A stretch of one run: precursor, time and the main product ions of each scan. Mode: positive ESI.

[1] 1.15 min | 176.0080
 Peak m/z    Height
===================
  97.9916        13
  99.9903         5
 101.0022        14
 102.9527         3
 107.0000        47
 107.9948         7
 108.9936         6
 116.0049       100
 116.9712         3
 117.0016        17
 118.0005         7
 124.9883         4
 125.0098        24
 126.0058         4
 137.0010        40
 137.9948         5
 138.9915         6
 146.0076        53
 147.0059        17
 149.9991         3

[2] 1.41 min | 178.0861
 Peak m/z    Height
===================
  97.9942        12
 101.0042        26
 106.9997        24
 108.9937         6
 116.0046       100
 117.0011         6
 118.0021        13
 125.0096        29
 127.0059         9
 137.0015        29
 138.9928         8
 140.0071         8
 146.0070        31
 147.0040        10
 178.0888         6

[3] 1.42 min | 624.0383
 Peak m/z    Height
===================
 125.9922         4
 247.9316         5
 267.9521         4
 289.9413         3
 290.9265         3
 311.9482         4
 331.9554        10
 333.9576         6
 351.9625         5
 393.9698         8
 395.9692         5
 413.9757         8
 414.9730         6
 415.9732         7
 427.9956         3
 455.9907         3
 457.9792         6
 475.9911         6
 477.9926        11
 519.9940         3
 540.0068        19
 541.0062         4
 558.0163         3
 622.0294       100
 624.0361         5

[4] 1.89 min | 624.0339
 Peak m/z    Height
===================
 269.9384         6
 274.9341         3
 289.9403         3
 290.9237         5
 292.9236         4
 329.9554         4
 331.9640         3
 351.9539         5
 353.9579         3
 373.9611         5
 393.9702         5
 415.9763         8
 435.9840         3
 455.9857         7
 475.9877         6
 477.9922         5
 540.0068        11
 541.0131         3
 558.0170         6
 622.0281       100

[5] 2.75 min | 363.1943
 Peak m/z    Height
===================
 107.0831         4
 134.0985         3
 135.0802        18
 136.0616         5
 137.0438         5
 137.0966         3
 151.0750         4
 166.1235        11
 168.1376        51
 169.1394         4
 216.0666         3
 248.0938        16
 265.1210       100
 266.1232        14
 267.1154         9
 316.1348         4
 332.1534         7
 333.1101         3
 333.1435         4
 345.1792         5
 361.2252         3
 363.1931        43

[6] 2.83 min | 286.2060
 Peak m/z    Height
===================
 109.1012         6
 110.0986         9
 112.1151         6
 123.0790         8
 124.0734         8
 138.0912        42
 154.1226        42
 155.1250         6
 156.1021        12
 170.1179       100
 170.1434         6
 171.1218        11
 171.1479        45
 186.1472        25
 187.1565         8
 188.0522         9
 188.1261        14
 199.1430        11
 213.0887        11
 214.1427        11
 253.1889         5
 254.1748         6
 261.1886         6
 270.1935        15
 270.6987         6
 277.2037         6
 284.1847        32
 286.2086        19

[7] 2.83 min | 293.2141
 Peak m/z    Height
===================
 100.1119         4
 110.0961         6
 137.0455         5
 138.0914        44
 139.0940         3
 154.1226        16
 155.1242         5
 156.1009        10
 170.1172       100
 171.1195         8
 185.1644        27
 186.1477        16
 188.0521         7
 188.1271         6
 213.1607        19
 214.1449         5
 259.1521         5
 268.1943         3
 277.2017        19
 277.7029         5
 284.2085         7
 284.7104         3
 293.2145         8

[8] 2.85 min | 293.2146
 Peak m/z    Height
===================
 110.0966         4
 137.0445         7
 138.0914        56
 139.0928         7
 154.1227        23
 156.1019         5
 170.1174       100
 171.1207        10
 185.1640        42
 186.1476        24
 187.1515         3
 188.0533         9
 188.1275        10
 213.1601        11
 214.1420         4
 252.1837         3
 277.2025        18
 277.7021         7
 284.2126         6
 293.2159        11

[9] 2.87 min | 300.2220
 Peak m/z    Height
===================
 100.1118        48
 110.0981         6
 138.0910        61
 139.0948         5
 154.1220        14
 156.1005         5
 170.1176       100
 171.1204        14
 186.1475        12
 199.1808        24
 214.1430         5
 227.1757        21
 235.1809         4
 268.1981         5
 275.2028         5
 284.2094        34
 284.7116        13
 285.2156         4
 291.2171        11
 291.7173         4
 300.2211        12

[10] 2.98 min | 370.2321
 Peak m/z    Height
===================
 135.0255         5
 138.0911         9
 140.1062         5
 152.0500         6
 154.0673        12
 154.1190        15
 156.0998        10
 170.1169         7
 171.1487        32
 172.1522         6
 185.1641         9
 188.0526       100
 189.0553        17
 199.1431        31
 205.0796        36
 213.1586         9
 216.0830         5
 263.1800         6
 273.1602         7
 321.6866         5
 322.6960         5
 353.7385         5
 355.2043         9
 356.2155        33
 356.7157        12
 357.2199         6
 358.1519         5
 360.1740        14

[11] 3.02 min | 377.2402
 Peak m/z    Height
===================
 120.0823         4
 124.0758         4
 138.0905        10
 154.1223        13
 156.1025         4
 170.1176         7
 171.1495        30
 172.1528         4
 173.0297         4
 185.1643        16
 186.1479         4
 188.0530       100
 189.0552        12
 190.0490         4
 199.1447        12
 205.0791        34
 206.0815         6
 213.1602        10
 273.1610         8
 280.1678        14
 329.7013         3
 360.1725         7
 363.2236        27
 363.7262        11
 364.2257         5
 374.1893         5

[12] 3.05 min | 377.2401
 Peak m/z    Height
===================
 120.0810         5
 138.0913        10
 154.1223        11
 156.1012         5
 170.1177        14
 171.1491        36
 172.1535         3
 173.0289         5
 185.1646        15
 186.1485         6
 188.0532       100
 189.0554        12
 190.0507         6
 199.1431        14
 205.0789        43
 206.0821         4
 213.1600         6
 273.1609         5
 280.1699        12
 363.2256        27
 363.7261        11
 364.2259         7
 374.1888         8

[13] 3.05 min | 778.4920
 Peak m/z    Height
===================
 100.1118         3
 154.1216        11
 170.1174         8
 186.1497         4
 188.0531        44
 189.0548         7
 205.0801       100
 206.0824        12
 207.0763         6
 374.1902        15
 375.1941         3
 464.2340         4
 496.2634        11
 497.2650         5
 559.3312        23
 560.3350         9
 658.3984         4
 739.4567        20
 740.4601        11
 741.4611         3
 742.4674         4
 753.4735        26
 754.4767         9
 771.4856        82
 772.4871        36
 773.4900        16
 774.4917        10
 775.4957         4

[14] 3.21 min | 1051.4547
 Peak m/z    Height
===================
 170.1174        22
 181.1329        22
 192.1017        13
 209.1277        44
 227.1389        13
 228.0009        15
 242.1133        13
 253.1533        21
 264.1688        14
 268.1290       100
 269.1295        16
 271.1646        56
 292.1656        20
 352.0541        13
 354.0519        35
 354.2024        17
 419.2275        28
 437.2402        90
 438.2415        20
 455.2512        32
 464.1189        29
 466.1145        46
 595.2119        17
 663.3724        31
 918.3594        62
 919.3616        33
 920.3580        61
 921.3589        40

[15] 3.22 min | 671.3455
 Peak m/z    Height
===================
 114.1291        13
 134.0940         5
 138.0920         6
 147.0478         8
 151.1167         5
 154.1217        10
 170.1166         5
 188.0526         9
 194.1510         4
 201.1227         4
 205.0822         5
 257.1850         6
 262.1341         4
 313.1872         5
 329.2676         4
 393.2509        12
 399.2470         5
 400.2601         8
 400.7661         8
 409.2565         4
 460.2787         4
 536.1843         4
 543.3196         4
 655.3829         4
 656.3248         4
 668.4173         6
 669.3899         4
 671.3467       100

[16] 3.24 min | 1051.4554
 Peak m/z    Height
===================
 170.1171        24
 181.1335        31
 185.0909        12
 209.1287        34
 242.1138        14
 253.1547        21
 264.1697        17
 268.1298        77
 269.1316        13
 271.1655        41
 292.1663        23
 352.0543        27
 354.0529        26
 354.2019        22
 419.2261        25
 437.2401       100
 438.2434        27
 455.2486        24
 464.1187        24
 466.1139        14
 595.2134        14
 597.2145        16
 663.3692        23
 918.3634        42
 919.3635        21
 920.3599        51
 921.3608        32
 922.3609        19

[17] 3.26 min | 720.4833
 Peak m/z    Height
===================
 115.0866         4
 201.0692        11
 227.0480         5
 276.2319         5
 294.2416        13
 321.2526         6
 339.2642         4
 407.2358        11
 424.2628         9
 425.2480         7
 442.2729         6
 450.2418         3
 593.2968         4
 599.4628         5
 630.4310         5
 648.4401         4
 666.4524         4
 684.4598         6
 702.4720       100
 703.4742        37
 704.4732         9
 718.4664         4
 720.4830        30

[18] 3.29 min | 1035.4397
 Peak m/z    Height
===================
 167.0813        22
 167.1178        38
 170.1177        37
 181.1334        91
 182.1375        18
 195.1123        65
 209.1272        89
 228.0024        93
 229.9998        63
 264.1700        24
 268.1296        76
 271.1634        29
 292.1679        20
 354.0512        21
 387.0911        21
 419.2285        24
 423.2232        28
 437.2383        68
 438.2421        28
 450.1033        45
 452.0972        32
 464.1193        53
 465.1236        20
 466.1165        47
1017.4272        88
1018.4321        51
1019.4293       100
1020.4277        52

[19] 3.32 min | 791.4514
 Peak m/z    Height
===================
 114.1282        29
 154.1223        47
 170.1176        34
 186.1456        25
 188.0533        83
 189.0566        34
 190.0502        28
 205.0807        89
 206.0813        44
 265.1760        27
 333.2510        42
 380.2430        28
 403.2546        55
 421.2679        33
 422.2664        31
 498.2617        27
 557.4311        57
 562.3416        26
 585.4250        71
 586.4238        45
 754.4317        26
 768.4683        27
 772.4418        78
 773.4479        29
 787.5032        88
 788.5031       100
 789.5063        34
 791.4506       100

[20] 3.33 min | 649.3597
 Peak m/z    Height
===================
 100.1100        42
 105.0708        61
 114.1315        28
 138.0920        44
 157.1007        48
 188.0513        55
 282.0736        26
 363.2259        32
 387.2453        26
 395.2451        47
 404.2830       100
 408.2561        46
 480.3130        58
 573.4040        86
 617.3788        26
 646.4606        27
 647.3068        41
 647.4709        32

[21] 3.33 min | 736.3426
 Peak m/z    Height
===================
 209.1262         3
 651.3597         4
 671.3419       100
 672.3436        37
 673.3474         9
 715.3606         5
 736.3442        19

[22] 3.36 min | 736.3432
 Peak m/z    Height
===================
 210.1300         4
 651.3614         4
 671.3414       100
 672.3435        49
 673.3473        10
 715.3600         4
 736.3414        29

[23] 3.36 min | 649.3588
 Peak m/z    Height
===================
 121.1006        38
 188.0536       100
 192.1706        37
 229.9992        37
 308.1906        78
 315.1179        56
 395.2530        43
 404.2802        60
 408.2484        70
 480.3032        70
 573.3988        46
 647.3262        35
 649.3502        54

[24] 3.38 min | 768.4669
 Peak m/z    Height
===================
 115.0879        36
 154.1216        29
 185.1625        14
 186.1497        15
 188.0527        78
 205.0799        57
 276.2323        17
 292.2242        20
 294.2432        42
 310.2353        16
 321.2533        30
 337.2433        13
 339.2658        24
 482.2487        19
 545.3138        20
 545.4263        16
 563.4419        15
 581.4550        26
 597.4458        14
 599.4621        32
 600.4655        15
 739.4312        19
 748.4406        33
 749.4465        20
 750.4532        34
 751.4573        17
 766.4529        47
 768.4685       100

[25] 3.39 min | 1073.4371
 Peak m/z    Height
===================
 205.0779         3
 209.1282         4
 354.0549         4
 459.2337         3
 528.2543         3
 536.2215         3
 544.2028         6
 544.7081         6
 545.2043         4
 545.7104         4
 649.4161         3
 703.3574         3
 886.2933         3
1027.4133         3
1029.4203         4
1055.4233         4
1071.4386        87
1073.4364       100

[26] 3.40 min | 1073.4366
 Peak m/z    Height
===================
 175.1508         3
 188.0479         5
 205.0810         5
 268.1261         6
 280.1443         3
 393.2103         5
 415.1904         4
 437.2337         5
 479.6562         6
 486.6553         3
 544.1962         7
 544.7148        10
 545.2094         5
 545.7062         6
 649.4193         3
 703.3638         3
 785.4926         3
1027.4048         8
1029.3927         5
1030.4186         3
1033.4452         3
1055.4528         5
1056.4340         4
1069.3853         3
1070.4266         4
1071.2959         3
1071.4393        90
1073.4397       100

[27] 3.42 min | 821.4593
 Peak m/z    Height
===================
 170.1189         3
 186.1494         9
 187.1534         4
 188.0543        20
 189.0550         7
 190.0487         5
 205.0779        17
 206.0811         4
 207.0758         5
 292.1936         5
 357.1067         5
 464.2395         4
 496.2572        10
 497.2610         4
 498.2678         5
 559.3283        12
 560.3295         6
 561.3311         7
 581.3054         4
 582.3315         4
 652.3530         5
 684.3784         8
 787.4374         5
 801.4489         4
 817.5143         9
 818.5168         9
 819.4469        23
 821.4588       100

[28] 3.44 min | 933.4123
 Peak m/z    Height
===================
 100.1133         8
 114.1269         8
 167.1159         7
 181.1328        12
 186.1488         8
 188.0520        18
 205.0779        12
 209.1256        10
 215.1168         7
 260.1642         6
 336.1967         6
 479.2380         8
 482.2456         8
 496.2638         9
 559.3293         6
 560.1493         8
 563.2871         8
 611.3005         7
 753.4637         7
 758.3835         6
 785.5088        11
 804.3726         7
 805.3668         7
 915.3928         6
 916.3438         6
 918.3394         9
 931.4774         8
 933.4112       100

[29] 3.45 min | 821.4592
 Peak m/z    Height
===================
 114.1295        12
 138.0911         7
 142.0839         8
 154.1217        15
 186.1481         6
 188.0525        25
 205.0793        18
 207.0738         9
 215.1230         6
 260.1681         6
 292.1859         7
 342.1579         8
 374.1845         7
 380.2326         5
 545.3208         7
 559.3251        21
 560.3319         6
 582.3107         5
 684.3748         8
 685.3940         5
 724.4353         5
 787.4383         5
 794.4149         6
 801.4391         6
 817.5151        16
 818.5233         9
 819.4579         8
 821.4581       100

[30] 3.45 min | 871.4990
 Peak m/z    Height
===================
 124.0800         9
 154.1225        37
 170.1157        27
 185.0947        10
 186.1107        19
 186.1477         9
 188.0537        63
 189.0536        20
 190.0541        12
 205.0784        50
 214.1054        10
 292.1929        12
 366.0692         8
 374.1859        16
 464.2393        20
 465.2420         9
 496.2621        34
 497.2644        12
 559.3298        40
 560.3342        14
 561.3503        10
 658.4027        16
 839.4719        38
 840.4746        12
 841.4808        12
 842.4735         8
 854.4926         9
 871.5023       100

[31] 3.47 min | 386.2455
 Peak m/z    Height
===================
 100.1108        10
 109.1000         5
 138.0922         8
 145.1055         5
 147.1158         5
 154.1221        18
 161.1338         6
 170.0104         6
 170.1178        22
 185.1647        16
 188.0528       100
 188.1017         5
 189.0582        14
 190.0503         5
 193.0519         8
 205.0777        23
 213.1604         8
 221.1870         5
 237.0742        10
 251.1660         5
 277.1922         5
 280.1700         8
 291.1960         8
 309.2075         5
 362.7135         5
 370.2323        19
 374.1871         6
 386.2446        39

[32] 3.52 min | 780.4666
 Peak m/z    Height
===================
 100.1136         9
 115.0859        21
 123.0790        10
 142.0893        10
 154.1215        45
 186.1513        15
 188.0529       100
 205.0787        49
 246.1473         9
 260.1701         9
 276.2305        13
 294.2410        24
 295.2450         9
 339.2634        14
 360.1715         8
 374.1860         8
 450.2217        10
 464.2397        11
 482.2440        22
 496.2635        16
 545.3148        18
 559.3317        32
 581.4507        13
 599.4626        40
 600.4669        19
 753.4360        47
 778.4233        17
 780.4643        28

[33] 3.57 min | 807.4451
 Peak m/z    Height
===================
 141.1025        13
 154.1219         5
 155.1255         3
 188.0545         6
 189.0545         3
 205.0785         4
 206.0796         3
 208.0782         3
 233.1745         2
 295.2003         2
 327.1508         3
 339.2610         2
 392.2457         3
 455.2417         3
 464.2274         2
 499.2641         2
 545.3716         3
 547.3454         2
 559.3391         3
 562.3274         3
 564.3316         3
 770.4561         2
 771.4728         3
 789.4333         3
 803.4783         7
 804.3628         2
 804.4837         5
 807.4448       100

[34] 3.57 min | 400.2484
 Peak m/z    Height
===================
 114.1265         4
 138.0913        13
 154.1221        10
 170.1172        11
 173.0284         4
 186.1480         4
 188.0529       100
 189.0557        12
 190.0492         4
 205.0796        33
 206.0817         3
 213.1577         4
 241.1534         8
 280.1687        16
 329.7029         4
 374.1912         6
 384.2305        61
 384.7312        30
 385.2312         8
 385.7317         4

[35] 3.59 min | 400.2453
 Peak m/z    Height
===================
 114.0910         4
 138.0913        10
 154.1219        10
 170.1180        11
 186.1477         4
 188.0534       100
 189.0559        11
 190.0497         4
 205.0793        27
 206.0813         4
 213.1599         6
 241.1549         7
 280.1688        11
 313.6893         3
 329.7042         4
 374.1900         8
 384.2313        61
 384.7314        22
 385.2309         8
 391.2379         4

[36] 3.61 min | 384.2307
 Peak m/z    Height
===================
 137.1011         5
 138.0914        11
 151.0739         5
 154.1205        17
 156.1033         7
 170.1179        15
 172.0110         6
 173.0255         6
 185.1653        25
 186.0380         7
 186.1475        12
 188.0529       100
 190.0556         5
 199.1774         9
 205.0798        54
 206.0829        10
 213.1594        18
 214.1563         8
 215.1456         6
 311.2007         6
 354.1711         7
 354.2291         6
 362.7059         6
 365.1360         6
 370.2346        31
 370.7351         7
 374.1866         5
 382.2479         6

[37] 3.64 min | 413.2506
 Peak m/z    Height
===================
 114.0898         7
 138.0907        19
 139.0942         7
 140.1066        43
 141.1076         6
 142.0854        12
 143.1167         8
 154.1220        19
 168.1020        14
 170.1163        46
 171.1130         9
 186.1490         6
 188.0522       100
 189.0561         9
 205.0805        13
 223.1434         7
 225.1568         7
 239.1741        14
 267.1685        11
 376.2316         8
 391.2431        11
 391.7331         6
 392.2442        11
 397.2390        18
 397.7332         6
 398.2432         7
 411.2336         6
 413.2501        62

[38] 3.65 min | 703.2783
 Peak m/z    Height
===================
 167.0833        16
 168.0849        13
 181.0396        13
 189.1670        13
 201.0701       100
 227.0474        51
 244.0770        21
 276.2321        26
 294.2426        31
 406.2484        13
 407.2376        65
 408.2433        12
 424.2618        47
 425.2477        35
 426.2521        12
 442.2743        24
 443.2660        16
 450.2448        17
 468.2521        15
 630.4290        29
 631.4418        12
 648.4402        25
 666.4515        28
 684.4605        53
 685.4626        15
 700.4555        17
 701.4594        14
 703.2783        35

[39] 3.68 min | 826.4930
 Peak m/z    Height
===================
 154.1227         7
 186.1517         4
 188.0523        12
 189.0520         4
 205.0793         9
 208.0722         4
 223.1428         6
 252.0598         3
 270.0717        10
 464.2368         4
 496.2617         7
 497.2713         3
 559.3274         6
 751.4549         5
 783.4877         6
 784.4991         5
 793.4550         3
 797.4717         4
 811.4739         4
 821.4564         4
 822.4647       100
 823.4659        91
 824.4636        38
 826.4916        10

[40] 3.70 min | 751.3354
 Peak m/z    Height
===================
 142.0861         6
 158.1065         8
 165.0922         8
 205.0786         5
 225.1887         7
 235.1479         9
 260.1646         6
 262.1475         5
 294.2432         6
 309.1349         6
 341.1841         5
 671.3379         8
 672.3557         8
 721.4832         5
 730.3557         8
 731.3613         5
 732.3623        10
 736.4157         6
 749.4088       100
 749.5124        13
 751.3325        42

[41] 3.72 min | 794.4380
 Peak m/z    Height
===================
 114.0910        11
 114.1259         5
 120.0798         7
 138.0914        17
 142.0855        16
 154.1228        43
 170.1181        12
 186.1473        25
 188.0530       100
 205.0794        50
 208.1305         6
 223.1421        19
 232.1697         5
 234.1888         5
 260.1659        22
 292.1917        28
 356.1750         5
 374.1904        10
 464.2353        27
 496.2618        41
 545.3154         6
 559.3308        67
 560.3350         4
 767.4509        65
 767.5823         5
 768.4595         6
 781.4714        15
 794.4379        29

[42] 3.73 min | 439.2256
 Peak m/z    Height
===================
 179.0264        15
 188.0518         3
 197.0382       100
 198.0228        11
 199.0351         7
 215.0469         3
 241.0272         8
 292.2263         4
 421.2154        59
 422.2180        16
 439.2249         8

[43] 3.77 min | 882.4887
 Peak m/z    Height
===================
 105.0714         2
 106.0715         3
 121.0636         6
 147.1186         3
 170.1208         2
 188.0500         3
 205.0784         5
 210.1182         2
 213.1112         2
 269.1589         3
 270.1566         2
 464.2331         2
 478.1593         3
 496.2653         3
 559.3301         5
 785.4852         2
 877.5373         2
 878.5353        12
 879.0504         3
 879.5399         4
 880.4526         2
 882.4904       100

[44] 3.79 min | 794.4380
 Peak m/z    Height
===================
 120.0814         3
 128.1083         2
 138.0927         2
 142.0861         7
 154.1221        16
 170.1161         5
 186.1483         5
 188.0524        41
 205.0788        16
 208.1335         2
 223.1431         9
 232.1721         2
 260.1630         7
 292.1915        11
 294.2440         3
 321.2508         3
 339.2657         2
 356.1773         3
 374.1896         3
 464.2382         8
 496.2638        20
 559.3320        25
 767.4512        22
 781.4700         6
 790.4811         6
 791.4837         4
 792.4738         3
 794.4376       100

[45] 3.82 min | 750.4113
 Peak m/z    Height
===================
 147.0854         2
 276.2317         5
 277.2407         3
 289.1161         3
 294.2370         3
 375.1114         3
 559.3329         2
 668.4818         4
 669.4874         5
 718.4606         2
 729.3566         2
 729.4388         3
 731.4543         3
 746.4502         5
 747.4597         5
 748.3747         2
 748.4793         5
 750.4102       100

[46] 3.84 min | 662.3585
 Peak m/z    Height
===================
 104.0693         3
 135.0807         8
 149.0806         5
 183.1051         5
 200.1007         3
 209.1161         9
 214.1153         6
 215.0889         4
 227.1218         3
 243.1276         3
 391.2407         3
 399.2253         3
 419.2223         3
 435.2199         3
 493.2575        11
 643.9917         3
 659.2663        10
 659.4102         3
 660.2742         4
 660.3863         3
 662.3589       100

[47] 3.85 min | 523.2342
 Peak m/z    Height
===================
 105.0713        16
 121.0646        15
 133.0846        13
 136.1120        31
 142.1228        13
 167.0811        14
 170.1169        64
 177.1111        10
 181.1331        13
 188.0562        24
 209.1289        15
 242.0166       100
 244.0158        57
 245.0169        11
 268.1286        17
 269.1494        16
 365.7267        12
 374.7335        89
 375.2332        40
 375.7367        11
 388.7297        21
 389.2344        17
 392.2524        11
 403.1069        10
 403.2307        11
 437.2364        15
 507.2938        52
 523.2365        33

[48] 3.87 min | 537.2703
 Peak m/z    Height
===================
 119.0808         8
 171.1183        10
 188.0500        17
 198.1500         6
 219.0807         6
 244.0160         8
 311.2540        73
 312.2574        17
 313.2120         8
 323.7123         6
 361.2269         6
 375.7336         8
 411.7421         5
 421.2390         5
 534.7481         5
 537.2696       100

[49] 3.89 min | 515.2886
 Peak m/z    Height
===================
 121.1037         6
 127.0355         5
 135.1198         4
 138.0927         6
 147.1188         7
 154.1225         6
 170.1167         7
 188.0518        14
 189.0540        10
 191.0005         5
 197.2287         7
 205.0783         7
 243.2065         5
 271.2573         8
 289.2734       100
 290.2791        37
 309.1303         7
 342.1324         6
 353.2658         6
 364.0674         4
 376.2294         7
 391.2391         6
 437.1895         9

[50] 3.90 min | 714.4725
 Peak m/z    Height
===================
 132.0083         5
 188.0512         6
 189.1617         4
 201.0695         5
 202.0708         5
 207.1779         8
 227.0490         6
 244.0752         4
 276.2308        10
 289.2350         4
 306.2420         9
 324.2540         8
 407.2356        12
 424.2589         9
 425.2605         9
 437.2469         7
 442.2722         5
 455.2594         6
 468.2638         5
 630.4227         8
 631.4260         4
 648.4428        12
 649.4387         6
 666.4531         7
 667.4565         4
 684.4610        10
 685.4672         8
 714.4715       100

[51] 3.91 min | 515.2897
 Peak m/z    Height
===================
  93.0594         6
 138.0896         9
 149.1350         5
 151.1095         9
 154.1209         8
 159.1126         5
 170.1209         5
 188.0538        15
 191.0017         5
 197.2251         7
 243.2122        11
 261.2188         5
 289.2728       100
 290.2764        23
 291.2830         9
 353.2631         6
 354.2752         6
 471.2719         4
 513.3768         6

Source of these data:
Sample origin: Cyanobacteria
MS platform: maXis
Study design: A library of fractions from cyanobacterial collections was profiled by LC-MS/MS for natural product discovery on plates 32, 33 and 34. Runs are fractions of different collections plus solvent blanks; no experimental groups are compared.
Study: Cyanobacteria Plate 32 33 34
Accession: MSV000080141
